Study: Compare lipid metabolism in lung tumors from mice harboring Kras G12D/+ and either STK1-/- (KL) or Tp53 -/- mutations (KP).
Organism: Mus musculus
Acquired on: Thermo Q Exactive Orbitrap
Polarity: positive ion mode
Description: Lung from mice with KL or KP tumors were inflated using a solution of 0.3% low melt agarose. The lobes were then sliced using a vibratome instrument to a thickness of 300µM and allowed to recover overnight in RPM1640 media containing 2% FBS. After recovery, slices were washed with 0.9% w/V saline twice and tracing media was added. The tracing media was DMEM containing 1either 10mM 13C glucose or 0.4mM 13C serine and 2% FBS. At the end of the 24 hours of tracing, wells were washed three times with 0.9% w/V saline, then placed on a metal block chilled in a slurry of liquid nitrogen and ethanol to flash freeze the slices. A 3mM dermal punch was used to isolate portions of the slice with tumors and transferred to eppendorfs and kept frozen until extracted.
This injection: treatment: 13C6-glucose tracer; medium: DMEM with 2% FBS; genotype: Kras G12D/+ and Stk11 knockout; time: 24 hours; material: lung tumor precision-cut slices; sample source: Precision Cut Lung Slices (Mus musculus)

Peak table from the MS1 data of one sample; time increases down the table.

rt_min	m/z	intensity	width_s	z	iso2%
11.72	762.653	1.7e6	8	-	-
11.73	1430.056	3.1e6	4	1	-
11.73	1487.177	3.0e6	6	-	-
11.73	1496.208	1.3e6	4	-	-
11.74	1480.154	1.4e7	7	1	79
11.74	1493.197	3.1e6	5	1	-
11.75	1472.126	7.7e6	5	1	-
11.75	715.624	1.9e6	4	-	-
11.75	717.631	1.8e6	3	-	-
11.76	741.583	1.1e7	9	-	-
11.76	739.576	7.0e6	9	-	-
11.76	791.578	1.6e6	4	-	-
11.76	857.588	1.3e6	7	-	-
11.76	770.510	1.3e6	6	-	-
11.77	754.535	1.1e7	10	1	-
11.77	740.579	9.6e6	9	-	-
11.77	698.513	3.6e6	6	1	-
11.77	761.651	3.0e6	8	-	-
11.77	1498.120	2.5e6	7	-	-
11.77	719.639	1.6e6	6	-	-
11.77	1446.114	1.4e6	4	-	-
11.78	751.617	9.8e6	9	-	-
11.78	693.517	7.3e6	5	-	-
11.78	794.570	2.9e6	4	1	-
11.78	822.601	2.4e6	4	-	-
11.79	770.570	3.8e6	5	-	-
11.79	790.575	3.5e6	4	-	-
11.79	823.604	2.1e6	4	-	-
11.80	820.738	5.7e6	5	1	-
11.80	840.574	3.4e6	6	1	-
11.80	549.488	2.9e6	5	1	-
11.80	1512.153	2.1e6	6	-	-
11.80	762.600	1.3e6	2	-	-
11.81	818.609	8.0e6	4	-	-
11.81	717.591	7.3e6	4	1	-
11.81	742.573	4.1e6	3	-	-
11.81	814.595	3.3e6	4	-	-
11.81	694.520	2.9e6	6	-	-
11.81	900.801	2.6e6	3	-	-
11.81	835.594	2.4e6	4	-	-
11.81	870.754	2.0e6	3	-	-
11.81	944.770	1.5e6	4	-	-
11.82	1512.101	1.2e7	4	1	-
11.82	817.606	8.5e6	4	-	-
11.82	828.551	5.5e6	4	1	-
11.82	704.559	5.4e6	5	1	-
11.82	816.602	4.9e6	4	-	-
11.82	815.599	4.7e6	4	-	-
11.82	1549.154	3.3e6	4	1	-
11.82	1562.114	1.7e6	4	-	-
11.82	1623.166	1.6e6	2	-	-
11.83	764.558	1.2e7	4	1	-
11.83	823.626	9.7e6	4	1	35
11.83	1496.067	4.8e6	4	1	-
11.83	1627.184	2.4e6	4	-	-
11.83	737.610	3.0e6	5	-	-
11.83	728.581	2.7e6	5	-	-
11.83	814.575	1.5e6	2	-	-
11.83	1599.171	1.4e6	4	-	-
11.84	1605.189	3.1e6	3	-	-
11.84	1603.183	2.8e6	2	-	-
11.84	730.587	2.7e6	4	-	-
11.84	805.555	2.4e6	5	-	-
11.84	1600.173	2.3e6	3	1	-
11.84	739.617	2.0e6	3	-	-
11.84	724.527	1.6e6	2	-	-
11.85	1488.100	7.9e6	7	1	-
11.85	692.548	3.3e6	3	-	-
11.85	731.591	2.6e6	6	-	-
11.85	1525.150	2.3e6	3	-	-
11.85	1570.083	2.2e6	4	-	-
11.85	1596.159	2.0e6	2	-	-
11.85	1574.098	1.5e6	4	-	-
11.86	799.626	9.4e6	7	1	37
11.86	1575.169	4.2e6	2	1	94
11.86	1496.105	2.5e6	5	1	-
11.86	779.574	2.3e6	8	-	-
11.86	1574.166	2.3e6	4	-	-
11.86	1509.139	1.8e6	3	-	-
11.86	727.577	1.8e6	5	-	-
11.87	1494.129	9.8e6	10	-	-
11.87	793.606	8.2e6	6	1	-
11.87	1553.174	6.0e6	5	1	-
11.87	792.603	5.4e6	6	-	-
11.87	1548.158	5.1e6	5	1	-
11.87	766.596	3.4e6	8	-	-
11.87	804.552	3.2e6	13	-	-
11.87	1422.090	3.1e6	4	1	-
11.87	736.607	1.6e6	3	-	-
11.87	1487.149	1.5e6	3	1	95
11.87	781.579	1.4e6	8	-	-
11.88	1472.107	1.1e7	5	1	-
11.88	795.613	9.8e6	8	1	108
11.88	1546.085	8.0e6	6	1	-
11.88	788.588	7.0e6	7	-	-
11.88	791.599	5.3e6	7	-	-
11.88	790.595	3.6e6	6	-	-
11.88	696.563	1.8e6	3	-	-
11.89	1550.104	5.3e6	13	-	-
11.89	866.626	2.5e6	7	1	-
